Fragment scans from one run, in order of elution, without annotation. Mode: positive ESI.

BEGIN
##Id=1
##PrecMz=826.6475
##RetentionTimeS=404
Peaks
mz=125.000 int=15
mz=166.062 int=4
mz=184.073 int=57
mz=184.856 int=7
mz=185.072 int=4
mz=493.357 int=4
mz=502.334 int=6
mz=506.359 int=7
mz=524.372 int=13
mz=553.415 int=3
mz=603.529 int=9
mz=627.534 int=4
mz=641.593 int=5
mz=766.487 int=6
mz=767.485 int=18
mz=768.588 int=50
mz=786.596 int=100
mz=791.631 int=4
END

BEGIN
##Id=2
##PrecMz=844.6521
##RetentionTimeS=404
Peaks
mz=184.074 int=13
mz=786.599 int=100
mz=844.652 int=16
END

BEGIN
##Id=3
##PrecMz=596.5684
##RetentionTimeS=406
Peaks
mz=59.065 int=30
mz=135.118 int=1
mz=298.242 int=1
mz=298.265 int=2
mz=300.265 int=5
mz=311.256 int=3
mz=336.259 int=3
mz=381.301 int=6
mz=418.246 int=4
mz=433.209 int=2
mz=520.501 int=7
mz=529.490 int=7
mz=561.469 int=12
mz=561.495 int=8
mz=561.525 int=4
mz=579.497 int=3
mz=579.555 int=6
mz=596.573 int=100
END

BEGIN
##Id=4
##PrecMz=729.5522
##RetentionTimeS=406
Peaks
mz=184.074 int=10
mz=337.274 int=6
mz=338.277 int=11
mz=339.281 int=12
mz=340.283 int=6
mz=363.287 int=2
mz=364.296 int=5
mz=365.293 int=4
mz=366.301 int=3
mz=390.276 int=2
mz=391.281 int=5
mz=392.282 int=5
mz=393.286 int=2
mz=577.515 int=12
mz=586.529 int=3
mz=588.540 int=22
mz=718.571 int=2
mz=729.553 int=100
END

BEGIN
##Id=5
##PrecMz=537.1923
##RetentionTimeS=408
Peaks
mz=73.050 int=4
mz=147.066 int=19
mz=148.067 int=9
mz=221.085 int=6
mz=222.086 int=5
mz=266.021 int=5
mz=281.051 int=85
mz=282.052 int=100
mz=299.063 int=4
mz=300.063 int=5
mz=326.966 int=13
mz=327.967 int=20
mz=341.019 int=8
mz=342.019 int=15
mz=415.037 int=11
mz=416.037 int=39
mz=504.108 int=60
mz=520.140 int=50
END

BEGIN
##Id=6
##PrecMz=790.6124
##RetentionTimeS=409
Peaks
mz=125.000 int=1
mz=184.074 int=13
mz=185.077 int=6
mz=186.078 int=5
mz=187.081 int=1
mz=604.535 int=1
mz=605.550 int=33
mz=649.519 int=3
mz=731.498 int=1
mz=747.492 int=2
mz=787.600 int=5
mz=790.610 int=100
END

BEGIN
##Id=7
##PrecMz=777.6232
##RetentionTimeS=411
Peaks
mz=184.073 int=100
mz=185.076 int=25
mz=186.078 int=15
mz=361.276 int=14
mz=362.277 int=15
mz=387.290 int=72
mz=388.292 int=90
mz=390.277 int=32
mz=391.279 int=29
mz=416.290 int=11
mz=417.297 int=12
mz=628.535 int=9
mz=636.541 int=56
mz=719.576 int=46
mz=759.555 int=15
mz=768.543 int=11
mz=769.551 int=8
mz=774.601 int=11
END

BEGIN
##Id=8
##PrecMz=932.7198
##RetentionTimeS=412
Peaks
mz=184.072 int=2
mz=195.035 int=2
mz=293.211 int=11
mz=361.274 int=1
mz=573.483 int=1
mz=587.469 int=2
mz=603.464 int=1
mz=605.476 int=31
mz=641.439 int=2
mz=659.452 int=26
mz=738.544 int=7
mz=775.573 int=1
mz=879.674 int=4
mz=897.681 int=25
mz=914.683 int=1
mz=915.687 int=5
mz=929.748 int=1
mz=932.717 int=100
END

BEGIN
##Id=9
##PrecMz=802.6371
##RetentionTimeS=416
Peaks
mz=184.073 int=23
mz=185.076 int=2
mz=603.534 int=20
mz=744.587 int=100
END

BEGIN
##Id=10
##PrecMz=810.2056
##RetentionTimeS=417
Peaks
mz=184.073 int=80
mz=557.165 int=3
mz=616.175 int=100
mz=751.515 int=2
mz=752.560 int=3
mz=810.205 int=97
END

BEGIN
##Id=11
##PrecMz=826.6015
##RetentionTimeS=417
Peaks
mz=184.073 int=6
mz=341.303 int=1
mz=525.379 int=2
mz=531.363 int=1
mz=544.341 int=5
mz=553.410 int=1
mz=557.161 int=1
mz=579.536 int=2
mz=603.528 int=2
mz=616.171 int=4
mz=627.534 int=16
mz=739.460 int=1
mz=766.524 int=2
mz=768.552 int=15
mz=791.650 int=2
mz=794.614 int=1
mz=810.604 int=1
mz=826.608 int=100
END

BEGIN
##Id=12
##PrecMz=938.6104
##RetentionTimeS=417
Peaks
mz=184.073 int=11
mz=195.035 int=4
mz=603.532 int=17
mz=744.587 int=100
mz=920.826 int=3
mz=921.684 int=2
mz=938.605 int=53
END

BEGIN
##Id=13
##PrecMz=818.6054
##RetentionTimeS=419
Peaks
mz=184.073 int=9
mz=185.076 int=1
mz=517.346 int=1
mz=575.503 int=1
mz=629.555 int=1
mz=633.579 int=23
mz=635.534 int=2
mz=741.492 int=1
mz=758.520 int=2
mz=759.517 int=10
mz=760.580 int=10
mz=760.635 int=10
mz=783.624 int=1
mz=800.637 int=1
mz=801.630 int=2
mz=815.977 int=1
mz=816.006 int=1
mz=818.598 int=100
END

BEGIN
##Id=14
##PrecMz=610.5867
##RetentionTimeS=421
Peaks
mz=59.065 int=45
mz=264.269 int=3
mz=311.258 int=5
mz=312.262 int=8
mz=313.264 int=5
mz=337.273 int=4
mz=338.277 int=7
mz=339.280 int=6
mz=534.524 int=7
mz=552.537 int=2
mz=575.493 int=25
mz=593.504 int=6
mz=608.644 int=1
mz=610.586 int=100
END

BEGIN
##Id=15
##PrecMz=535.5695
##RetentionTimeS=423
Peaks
mz=252.268 int=12
mz=253.271 int=11
mz=264.269 int=95
mz=265.272 int=100
mz=270.279 int=2
mz=271.281 int=2
mz=282.279 int=16
mz=283.283 int=18
mz=505.516 int=8
mz=517.517 int=24
mz=533.836 int=3
END

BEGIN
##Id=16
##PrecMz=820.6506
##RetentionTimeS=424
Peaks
mz=184.074 int=25
mz=762.600 int=100
END

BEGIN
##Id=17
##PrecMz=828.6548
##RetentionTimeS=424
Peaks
mz=184.073 int=15
mz=770.604 int=100
mz=828.647 int=28
END

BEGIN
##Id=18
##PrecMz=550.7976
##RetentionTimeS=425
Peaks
mz=264.268 int=35
mz=266.288 int=100
mz=267.282 int=67
mz=268.287 int=32
mz=268.310 int=6
mz=282.295 int=42
mz=532.536 int=85
mz=548.814 int=34
END

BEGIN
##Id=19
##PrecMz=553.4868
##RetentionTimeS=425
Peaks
mz=252.268 int=7
mz=253.271 int=8
mz=264.269 int=66
mz=265.272 int=70
mz=282.279 int=11
mz=283.282 int=11
mz=505.516 int=6
mz=517.517 int=20
mz=535.527 int=100
END

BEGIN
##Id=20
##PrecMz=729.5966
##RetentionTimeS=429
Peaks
mz=292.300 int=3
mz=337.273 int=29
mz=338.278 int=28
mz=339.289 int=98
mz=340.293 int=100
mz=364.261 int=6
mz=365.264 int=5
mz=365.305 int=12
mz=366.308 int=15
mz=390.276 int=47
mz=391.280 int=48
mz=392.292 int=14
mz=393.295 int=13
mz=462.296 int=4
mz=463.301 int=6
mz=587.536 int=4
mz=588.542 int=60
mz=711.549 int=9
END

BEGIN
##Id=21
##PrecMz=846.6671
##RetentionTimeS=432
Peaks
mz=184.074 int=14
mz=788.615 int=100
mz=846.661 int=26
END

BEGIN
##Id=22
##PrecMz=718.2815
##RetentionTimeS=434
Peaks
mz=184.073 int=100
mz=328.290 int=11
mz=339.290 int=40
mz=340.294 int=63
mz=341.293 int=47
mz=378.274 int=22
mz=379.278 int=28
mz=380.282 int=16
mz=421.291 int=12
mz=493.424 int=6
mz=494.425 int=6
mz=525.466 int=7
mz=576.540 int=11
mz=577.533 int=73
mz=599.503 int=17
mz=617.523 int=8
mz=700.558 int=10
mz=716.291 int=12
END

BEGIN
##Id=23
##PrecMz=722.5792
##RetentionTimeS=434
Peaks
mz=579.532 int=12
mz=580.536 int=15
mz=581.540 int=100
END

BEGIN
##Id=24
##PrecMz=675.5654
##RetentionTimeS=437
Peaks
mz=59.064 int=22
mz=184.075 int=1
mz=378.272 int=1
mz=379.297 int=1
mz=380.282 int=1
mz=468.369 int=1
mz=488.378 int=1
mz=557.151 int=1
mz=558.169 int=1
mz=563.456 int=1
mz=614.214 int=1
mz=615.184 int=6
mz=616.175 int=22
mz=617.178 int=9
mz=657.640 int=1
mz=658.511 int=1
mz=675.561 int=100
END

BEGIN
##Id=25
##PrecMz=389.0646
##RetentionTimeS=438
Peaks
mz=116.969 int=34
mz=134.979 int=5
mz=152.989 int=2
mz=195.036 int=100
mz=371.054 int=18
mz=389.064 int=6
END

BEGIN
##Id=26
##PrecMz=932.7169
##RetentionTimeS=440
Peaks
mz=572.572 int=2
mz=573.487 int=3
mz=575.502 int=3
mz=590.584 int=13
mz=591.502 int=2
mz=605.469 int=2
mz=608.596 int=2
mz=617.433 int=1
mz=619.457 int=2
mz=641.436 int=2
mz=659.447 int=4
mz=661.472 int=2
mz=752.639 int=1
mz=879.667 int=4
mz=897.681 int=6
mz=914.692 int=15
mz=915.679 int=4
mz=932.712 int=100
END

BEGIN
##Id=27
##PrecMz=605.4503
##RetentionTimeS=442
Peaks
mz=252.268 int=1
mz=261.223 int=1
mz=264.269 int=6
mz=265.271 int=5
mz=282.279 int=1
mz=283.283 int=1
mz=327.292 int=1
mz=335.258 int=1
mz=575.593 int=1
mz=587.505 int=4
mz=587.595 int=2
mz=589.483 int=1
mz=603.538 int=1
mz=605.454 int=100
END

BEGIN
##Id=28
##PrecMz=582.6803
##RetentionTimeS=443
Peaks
mz=59.064 int=71
mz=134.978 int=9
mz=165.092 int=16
mz=195.036 int=100
mz=268.300 int=14
mz=285.240 int=13
mz=311.259 int=10
mz=313.272 int=10
mz=329.002 int=10
mz=337.272 int=16
mz=371.053 int=90
mz=389.065 int=54
mz=429.375 int=9
mz=506.522 int=7
mz=547.470 int=37
mz=549.489 int=8
mz=565.076 int=18
mz=565.474 int=7
END

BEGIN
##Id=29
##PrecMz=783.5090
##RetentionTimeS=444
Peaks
mz=184.074 int=10
mz=217.017 int=58
mz=585.573 int=3
mz=589.479 int=100
mz=602.589 int=2
mz=603.589 int=6
mz=631.563 int=3
mz=724.567 int=2
mz=748.612 int=3
mz=765.640 int=17
mz=783.502 int=29
END

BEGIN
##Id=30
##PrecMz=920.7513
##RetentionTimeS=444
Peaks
mz=293.212 int=2
mz=531.402 int=2
mz=575.498 int=5
mz=589.481 int=10
mz=591.495 int=14
mz=603.458 int=3
mz=605.470 int=10
mz=607.483 int=2
mz=629.477 int=25
mz=647.485 int=4
mz=761.586 int=4
mz=763.609 int=3
mz=785.620 int=2
mz=867.700 int=7
mz=885.713 int=39
mz=902.711 int=2
mz=903.716 int=4
mz=920.743 int=100
END

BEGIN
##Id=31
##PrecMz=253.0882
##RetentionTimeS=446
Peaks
mz=59.065 int=52
mz=88.939 int=3
mz=114.953 int=3
mz=116.969 int=87
mz=134.979 int=7
mz=152.990 int=3
mz=195.037 int=100
mz=253.090 int=11
END

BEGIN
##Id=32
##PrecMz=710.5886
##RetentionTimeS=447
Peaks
mz=411.274 int=3
mz=411.310 int=9
mz=436.312 int=1
mz=437.292 int=5
mz=437.325 int=18
mz=439.307 int=3
mz=439.339 int=7
mz=465.321 int=2
mz=465.358 int=12
mz=467.371 int=7
mz=493.388 int=22
mz=495.441 int=5
mz=521.455 int=20
mz=549.485 int=18
mz=575.503 int=1
mz=577.509 int=3
mz=693.562 int=3
mz=710.588 int=100
END

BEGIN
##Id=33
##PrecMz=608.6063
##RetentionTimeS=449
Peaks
mz=59.064 int=16
mz=311.255 int=3
mz=313.272 int=7
mz=327.078 int=5
mz=328.084 int=5
mz=337.271 int=5
mz=383.140 int=8
mz=384.143 int=12
mz=439.200 int=15
mz=440.206 int=31
mz=495.265 int=30
mz=496.269 int=100
mz=551.326 int=10
mz=552.329 int=77
mz=573.484 int=8
mz=575.503 int=3
mz=591.492 int=4
mz=608.606 int=37
END

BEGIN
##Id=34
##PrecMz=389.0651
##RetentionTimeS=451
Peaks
mz=116.969 int=35
mz=134.979 int=5
mz=152.989 int=2
mz=195.036 int=100
mz=371.054 int=16
mz=389.065 int=5
END

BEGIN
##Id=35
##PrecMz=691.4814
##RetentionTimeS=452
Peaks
mz=295.193 int=6
mz=307.107 int=2
mz=319.194 int=64
mz=321.209 int=4
mz=327.076 int=15
mz=337.204 int=5
mz=363.170 int=2
mz=375.219 int=21
mz=383.138 int=24
mz=435.308 int=5
mz=439.201 int=35
mz=493.705 int=3
mz=495.262 int=46
mz=551.324 int=38
mz=607.388 int=18
mz=631.458 int=68
mz=663.446 int=3
mz=691.481 int=100
END

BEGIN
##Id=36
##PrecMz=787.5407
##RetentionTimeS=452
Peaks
mz=86.099 int=3
mz=125.001 int=8
mz=184.073 int=100
mz=184.855 int=4
mz=769.655 int=19
mz=785.171 int=11
END

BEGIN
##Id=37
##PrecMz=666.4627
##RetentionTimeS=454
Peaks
mz=311.294 int=5
mz=337.273 int=9
mz=339.288 int=11
mz=440.205 int=3
mz=441.210 int=4
mz=442.211 int=4
mz=496.267 int=6
mz=497.271 int=16
mz=498.273 int=16
mz=552.337 int=3
mz=553.334 int=12
mz=554.337 int=21
mz=601.519 int=7
mz=609.395 int=8
mz=610.399 int=33
mz=648.625 int=2
mz=664.364 int=2
mz=666.463 int=100
END

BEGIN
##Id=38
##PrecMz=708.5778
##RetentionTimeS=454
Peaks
mz=409.292 int=7
mz=411.311 int=15
mz=435.310 int=34
mz=437.324 int=8
mz=439.205 int=3
mz=463.348 int=3
mz=495.268 int=11
mz=549.486 int=35
mz=551.330 int=19
mz=567.565 int=4
mz=575.502 int=54
mz=607.391 int=22
mz=663.453 int=43
mz=673.546 int=3
mz=686.431 int=6
mz=691.544 int=4
mz=691.567 int=3
mz=708.574 int=100
END

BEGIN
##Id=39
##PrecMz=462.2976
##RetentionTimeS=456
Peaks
mz=147.069 int=2
mz=151.074 int=2
mz=153.065 int=2
mz=165.089 int=5
mz=189.094 int=3
mz=308.295 int=7
mz=341.018 int=12
mz=402.342 int=2
mz=419.255 int=4
mz=420.349 int=9
mz=420.370 int=3
mz=427.349 int=6
mz=429.091 int=5
mz=444.354 int=2
mz=445.114 int=5
mz=445.129 int=1
mz=445.359 int=6
mz=462.297 int=100
END

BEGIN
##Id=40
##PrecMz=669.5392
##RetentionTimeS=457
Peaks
mz=159.125 int=1
mz=255.212 int=1
mz=265.268 int=2
mz=282.279 int=2
mz=283.295 int=2
mz=295.247 int=2
mz=300.289 int=1
mz=301.294 int=2
mz=313.255 int=6
mz=337.275 int=2
mz=339.290 int=8
mz=387.291 int=8
mz=389.300 int=2
mz=633.644 int=1
mz=641.508 int=20
mz=651.535 int=12
mz=651.638 int=14
mz=669.541 int=100
END

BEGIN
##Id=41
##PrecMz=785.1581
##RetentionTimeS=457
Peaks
mz=184.074 int=87
mz=265.253 int=12
mz=294.316 int=30
mz=307.298 int=12
mz=308.294 int=8
mz=339.289 int=100
mz=392.291 int=33
mz=511.386 int=7
mz=529.346 int=14
mz=577.503 int=6
mz=578.520 int=9
mz=589.556 int=7
mz=601.525 int=8
mz=642.584 int=6
mz=644.599 int=29
mz=725.027 int=6
mz=726.514 int=7
mz=767.618 int=18
END

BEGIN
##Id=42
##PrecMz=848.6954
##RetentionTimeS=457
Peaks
mz=184.073 int=5
mz=277.217 int=2
mz=489.355 int=3
mz=519.439 int=13
mz=531.400 int=3
mz=533.417 int=6
mz=559.431 int=2
mz=603.530 int=2
mz=613.481 int=15
mz=615.496 int=2
mz=663.616 int=2
mz=689.530 int=10
mz=699.551 int=2
mz=790.626 int=7
mz=795.645 int=6
mz=813.657 int=21
mz=831.660 int=3
mz=848.684 int=100
END

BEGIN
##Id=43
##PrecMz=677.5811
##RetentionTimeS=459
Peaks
mz=59.065 int=27
mz=379.286 int=3
mz=380.288 int=4
mz=381.296 int=1
mz=382.302 int=2
mz=488.382 int=1
mz=489.394 int=2
mz=490.397 int=6
mz=558.166 int=1
mz=572.476 int=1
mz=579.534 int=3
mz=600.506 int=1
mz=616.167 int=1
mz=617.181 int=12
mz=618.178 int=1
mz=659.531 int=1
mz=660.531 int=2
mz=677.578 int=100
END

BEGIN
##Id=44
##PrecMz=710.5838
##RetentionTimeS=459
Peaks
mz=285.244 int=1
mz=409.297 int=2
mz=411.311 int=8
mz=437.326 int=31
mz=439.340 int=13
mz=451.337 int=1
mz=465.358 int=15
mz=493.390 int=2
mz=521.455 int=1
mz=523.469 int=9
mz=549.488 int=19
mz=563.502 int=3
mz=575.501 int=1
mz=577.517 int=4
mz=665.463 int=1
mz=675.629 int=1
mz=693.565 int=3
mz=710.591 int=100
END

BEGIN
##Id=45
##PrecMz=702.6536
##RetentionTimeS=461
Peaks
mz=59.063 int=17
mz=59.077 int=3
mz=262.251 int=3
mz=303.209 int=2
mz=304.219 int=3
mz=311.266 int=2
mz=339.290 int=10
mz=355.284 int=3
mz=364.260 int=4
mz=385.352 int=2
mz=448.991 int=6
mz=561.523 int=2
mz=642.485 int=3
mz=643.030 int=2
mz=644.599 int=4
mz=684.552 int=2
mz=684.598 int=5
mz=702.650 int=100
END

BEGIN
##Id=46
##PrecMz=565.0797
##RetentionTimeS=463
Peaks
mz=116.970 int=3
mz=195.036 int=26
mz=268.950 int=4
mz=310.995 int=4
mz=329.008 int=14
mz=353.042 int=3
mz=371.054 int=100
mz=547.563 int=3
mz=565.083 int=9
END

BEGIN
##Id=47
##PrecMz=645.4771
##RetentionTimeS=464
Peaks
mz=261.222 int=5
mz=262.255 int=8
mz=263.258 int=7
mz=271.242 int=7
mz=289.177 int=4
mz=289.252 int=16
mz=335.253 int=4
mz=339.289 int=39
mz=345.276 int=5
mz=363.290 int=17
mz=553.498 int=8
mz=571.515 int=6
mz=609.573 int=6
mz=627.533 int=69
mz=627.585 int=42
mz=628.540 int=4
mz=643.511 int=5
mz=645.480 int=100
END

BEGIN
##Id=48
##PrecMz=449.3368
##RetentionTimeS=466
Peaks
mz=59.064 int=100
mz=67.062 int=3
mz=81.072 int=9
mz=116.967 int=9
mz=134.975 int=4
mz=150.029 int=6
mz=151.031 int=8
mz=195.039 int=18
mz=196.038 int=2
mz=207.102 int=7
mz=407.380 int=22
mz=419.300 int=7
END

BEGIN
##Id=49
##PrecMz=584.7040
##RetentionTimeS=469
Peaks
mz=156.141 int=11
mz=165.091 int=22
mz=165.108 int=9
mz=195.035 int=18
mz=285.243 int=18
mz=311.259 int=38
mz=313.275 int=63
mz=339.288 int=28
mz=342.242 int=3
mz=372.054 int=7
mz=438.878 int=4
mz=524.977 int=15
mz=525.009 int=8
mz=535.510 int=9
mz=549.490 int=100
mz=551.507 int=9
mz=567.452 int=10
mz=567.524 int=8
END

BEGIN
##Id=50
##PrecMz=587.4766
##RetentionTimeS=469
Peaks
mz=285.243 int=8
mz=286.246 int=7
mz=313.274 int=59
mz=314.278 int=67
mz=341.305 int=7
mz=342.309 int=10
mz=551.501 int=3
mz=552.506 int=100
mz=570.516 int=9
END

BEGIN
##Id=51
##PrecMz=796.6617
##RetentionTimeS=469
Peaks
mz=184.072 int=19
mz=313.275 int=24
mz=339.288 int=20
mz=439.345 int=9
mz=463.344 int=27
mz=481.355 int=10
mz=497.384 int=77
mz=505.353 int=15
mz=523.399 int=100
mz=551.502 int=11
mz=575.505 int=26
mz=577.518 int=71
mz=603.034 int=10
mz=603.534 int=11
mz=655.582 int=9
mz=753.533 int=8
mz=761.625 int=94
mz=779.627 int=15
END

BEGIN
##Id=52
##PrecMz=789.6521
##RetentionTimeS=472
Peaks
mz=116.969 int=5
mz=184.074 int=100
mz=185.077 int=8
mz=186.078 int=3
mz=195.036 int=73
mz=277.217 int=4
mz=489.354 int=3
mz=490.360 int=5
mz=491.371 int=4
mz=492.376 int=7
mz=495.441 int=14
mz=533.418 int=16
mz=561.451 int=12
mz=589.483 int=13
mz=600.500 int=3
mz=604.537 int=9
mz=771.648 int=3
mz=772.616 int=9
END

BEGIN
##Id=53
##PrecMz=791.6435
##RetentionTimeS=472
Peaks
mz=59.064 int=14
mz=184.074 int=88
mz=185.076 int=18
mz=195.036 int=87
mz=196.039 int=26
mz=491.369 int=8
mz=492.371 int=27
mz=494.394 int=14
mz=518.380 int=10
mz=535.401 int=10
mz=535.425 int=16
mz=563.459 int=16
mz=602.526 int=26
mz=605.557 int=14
mz=606.552 int=100
mz=650.647 int=12
mz=756.618 int=18
mz=774.590 int=8
END

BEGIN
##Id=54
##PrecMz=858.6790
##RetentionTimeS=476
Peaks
mz=195.035 int=1
mz=223.132 int=1
mz=491.370 int=1
mz=493.387 int=1
mz=535.398 int=1
mz=541.386 int=1
mz=550.490 int=1
mz=559.397 int=17
mz=561.414 int=15
mz=601.516 int=13
mz=640.596 int=2
mz=764.595 int=2
mz=798.587 int=1
mz=805.631 int=1
mz=823.648 int=5
mz=840.680 int=1
mz=841.651 int=4
mz=858.672 int=100
END

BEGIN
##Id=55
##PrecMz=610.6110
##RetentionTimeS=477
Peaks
mz=59.063 int=5
mz=236.235 int=7
mz=263.233 int=5
mz=311.258 int=8
mz=313.274 int=52
mz=337.273 int=61
mz=339.290 int=11
mz=341.309 int=2
mz=355.075 int=2
mz=561.514 int=8
mz=575.502 int=100
mz=593.508 int=12
mz=610.610 int=17
END

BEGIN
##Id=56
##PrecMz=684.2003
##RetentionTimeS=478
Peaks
mz=73.051 int=1
mz=147.066 int=3
mz=207.033 int=5
mz=221.085 int=10
mz=267.000 int=5
mz=281.052 int=7
mz=295.105 int=2
mz=324.985 int=1
mz=341.019 int=31
mz=355.071 int=21
mz=359.030 int=1
mz=400.986 int=4
mz=429.090 int=49
mz=445.122 int=1
mz=475.003 int=2
mz=489.055 int=2
mz=651.145 int=1
mz=684.203 int=100
END

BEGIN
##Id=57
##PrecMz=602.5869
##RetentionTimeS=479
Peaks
mz=250.252 int=7
mz=262.253 int=70
mz=264.268 int=2
mz=280.263 int=12
mz=340.356 int=2
mz=567.524 int=3
mz=572.574 int=4
mz=584.574 int=15
mz=600.678 int=2
mz=602.583 int=100
END

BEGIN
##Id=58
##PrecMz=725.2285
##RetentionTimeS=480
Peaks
mz=59.065 int=4
mz=343.192 int=2
mz=425.329 int=5
mz=426.327 int=3
mz=451.338 int=6
mz=452.346 int=11
mz=542.486 int=4
mz=552.512 int=2
mz=575.505 int=3
mz=577.513 int=3
mz=578.523 int=13
mz=643.526 int=100
mz=665.459 int=6
mz=665.495 int=7
mz=666.490 int=2
mz=667.518 int=7
mz=725.230 int=20
END

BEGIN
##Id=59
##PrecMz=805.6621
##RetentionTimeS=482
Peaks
mz=59.064 int=7
mz=184.074 int=3
mz=293.211 int=7
mz=495.439 int=12
mz=506.385 int=1
mz=508.402 int=1
mz=517.419 int=1
mz=520.441 int=1
mz=549.414 int=18
mz=577.445 int=13
mz=588.468 int=1
mz=590.486 int=1
mz=605.477 int=19
mz=745.613 int=1
mz=770.639 int=2
mz=787.644 int=3
mz=788.637 int=1
mz=805.663 int=100
END

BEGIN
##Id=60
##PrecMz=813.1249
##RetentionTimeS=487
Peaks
mz=184.072 int=77
mz=515.380 int=7
mz=531.405 int=9
mz=601.010 int=8
mz=601.518 int=8
mz=613.467 int=32
mz=613.488 int=9
mz=617.185 int=10
mz=618.171 int=10
mz=619.011 int=8
mz=619.153 int=8
mz=619.187 int=32
mz=628.539 int=14
mz=753.508 int=9
mz=795.613 int=100
mz=795.660 int=9
mz=810.568 int=9
mz=813.129 int=48
END

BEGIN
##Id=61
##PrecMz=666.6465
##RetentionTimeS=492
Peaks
mz=263.237 int=13
mz=337.272 int=9
mz=367.284 int=7
mz=369.300 int=98
mz=383.318 int=4
mz=393.299 int=24
mz=395.317 int=10
mz=407.315 int=100
mz=409.331 int=5
mz=421.332 int=29
mz=465.395 int=6
mz=547.473 int=31
mz=561.488 int=90
mz=575.501 int=15
mz=631.557 int=32
mz=648.621 int=6
mz=649.556 int=13
mz=664.465 int=4
END

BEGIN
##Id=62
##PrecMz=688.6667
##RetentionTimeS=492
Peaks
mz=59.064 int=12
mz=117.071 int=1
mz=261.227 int=2
mz=267.265 int=2
mz=295.241 int=4
mz=313.254 int=6
mz=341.305 int=31
mz=369.341 int=4
mz=387.290 int=6
mz=406.299 int=1
mz=524.970 int=2
mz=600.508 int=3
mz=630.615 int=3
mz=653.553 int=7
mz=669.554 int=1
mz=670.540 int=1
mz=671.558 int=11
mz=688.670 int=100
END

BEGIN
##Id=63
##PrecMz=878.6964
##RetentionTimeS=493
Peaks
mz=184.073 int=18
mz=277.216 int=10
mz=463.340 int=11
mz=491.373 int=16
mz=547.470 int=5
mz=548.476 int=6
mz=549.486 int=55
mz=561.448 int=38
mz=587.465 int=35
mz=589.481 int=24
mz=605.471 int=4
mz=615.495 int=41
mz=633.497 int=4
mz=719.579 int=62
mz=825.691 int=18
mz=843.703 int=100
mz=860.724 int=8
mz=861.707 int=6
END

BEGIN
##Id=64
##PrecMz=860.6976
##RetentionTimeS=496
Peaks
mz=223.133 int=2
mz=493.389 int=2
mz=543.405 int=1
mz=549.486 int=1
mz=559.399 int=9
mz=561.414 int=23
mz=563.430 int=6
mz=575.502 int=1
mz=577.514 int=1
mz=587.430 int=3
mz=603.533 int=15
mz=604.469 int=1
mz=632.490 int=1
mz=800.608 int=1
mz=825.667 int=7
mz=842.693 int=1
mz=843.680 int=8
mz=860.694 int=100
END

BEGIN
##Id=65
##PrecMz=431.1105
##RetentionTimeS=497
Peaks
mz=116.969 int=23
mz=134.979 int=4
mz=152.990 int=2
mz=165.091 int=3
mz=167.070 int=3
mz=195.036 int=67
mz=237.083 int=100
mz=431.113 int=9
END

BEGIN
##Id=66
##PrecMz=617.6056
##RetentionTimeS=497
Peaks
mz=250.252 int=3
mz=251.256 int=2
mz=262.253 int=26
mz=263.256 int=21
mz=280.262 int=4
mz=281.266 int=3
mz=314.278 int=3
mz=315.281 int=3
mz=316.283 int=2
mz=341.306 int=1
mz=342.309 int=2
mz=343.312 int=4
mz=344.314 int=2
mz=582.544 int=15
mz=587.593 int=2
mz=599.593 int=9
mz=615.664 int=1
mz=617.604 int=100
END

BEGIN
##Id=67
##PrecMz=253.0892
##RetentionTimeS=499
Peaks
mz=59.065 int=54
mz=88.938 int=4
mz=114.954 int=4
mz=116.969 int=94
mz=134.979 int=8
mz=152.990 int=4
mz=195.037 int=100
mz=253.089 int=12
END

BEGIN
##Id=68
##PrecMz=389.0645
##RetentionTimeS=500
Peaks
mz=116.969 int=35
mz=134.979 int=6
mz=152.989 int=3
mz=195.037 int=100
mz=371.055 int=18
mz=389.065 int=7
END

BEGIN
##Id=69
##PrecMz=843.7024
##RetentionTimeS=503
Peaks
mz=184.073 int=1
mz=195.036 int=10
mz=196.040 int=2
mz=277.216 int=5
mz=543.405 int=1
mz=544.406 int=1
mz=546.421 int=1
mz=549.487 int=18
mz=561.450 int=10
mz=577.516 int=1
mz=587.466 int=20
mz=589.481 int=8
mz=602.520 int=1
mz=615.497 int=11
mz=719.580 int=2
mz=825.696 int=8
mz=826.663 int=4
mz=843.704 int=100
END

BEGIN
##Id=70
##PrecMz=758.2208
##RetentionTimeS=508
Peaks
mz=147.066 int=4
mz=184.074 int=3
mz=207.033 int=3
mz=221.085 int=6
mz=267.000 int=2
mz=281.052 int=29
mz=295.104 int=2
mz=299.063 int=2
mz=326.965 int=3
mz=341.018 int=14
mz=355.070 int=10
mz=400.983 int=1
mz=415.037 int=10
mz=429.089 int=16
mz=503.107 int=23
mz=740.658 int=1
mz=755.820 int=1
mz=758.220 int=100
END

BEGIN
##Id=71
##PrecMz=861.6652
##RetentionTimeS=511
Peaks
mz=293.212 int=9
mz=294.215 int=8
mz=546.461 int=9
mz=549.486 int=9
mz=550.490 int=23
mz=551.493 int=22
mz=572.475 int=12
mz=578.450 int=15
mz=579.452 int=17
mz=604.464 int=25
mz=605.469 int=39
mz=606.478 int=14
mz=607.483 int=16
mz=632.495 int=17
mz=633.499 int=24
mz=826.699 int=100
mz=843.697 int=26
mz=844.705 int=7
END

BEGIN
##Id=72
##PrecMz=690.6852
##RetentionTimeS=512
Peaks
mz=59.064 int=14
mz=184.076 int=1
mz=369.342 int=2
mz=412.350 int=2
mz=433.342 int=1
mz=520.507 int=3
mz=546.487 int=1
mz=574.496 int=2
mz=589.607 int=1
mz=602.527 int=2
mz=630.532 int=2
mz=632.627 int=2
mz=654.628 int=2
mz=672.562 int=2
mz=672.658 int=1
mz=673.583 int=2
mz=688.548 int=1
mz=690.686 int=100
END

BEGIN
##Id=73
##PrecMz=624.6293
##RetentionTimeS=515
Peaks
mz=237.084 int=2
mz=238.255 int=2
mz=256.263 int=4
mz=266.284 int=3
mz=284.295 int=6
mz=293.210 int=2
mz=302.304 int=2
mz=337.273 int=5
mz=339.290 int=4
mz=340.357 int=4
mz=368.387 int=3
mz=588.608 int=4
mz=589.556 int=14
mz=606.475 int=4
mz=606.614 int=80
mz=607.564 int=6
mz=624.627 int=100
END

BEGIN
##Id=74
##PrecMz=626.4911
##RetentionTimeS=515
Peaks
mz=91.056 int=1
mz=165.091 int=13
mz=181.104 int=1
mz=195.036 int=1
mz=198.127 int=32
mz=264.268 int=1
mz=278.283 int=2
mz=280.299 int=3
mz=327.286 int=1
mz=339.287 int=1
mz=353.306 int=1
mz=429.372 int=1
mz=591.549 int=2
mz=591.571 int=1
mz=608.625 int=6
mz=609.554 int=1
mz=609.581 int=1
mz=626.489 int=100
END

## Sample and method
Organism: Homo sapiens
Material: white subcutaneous adipose tissue
Method: QTOF positive mode
Project: Metabolomics Workbench ST000662 - GNPS - Lipidomics of hormone-sensitive lipase variants
Tags: Metabolomics Workbench, ST000662, MS analysis
MassIVE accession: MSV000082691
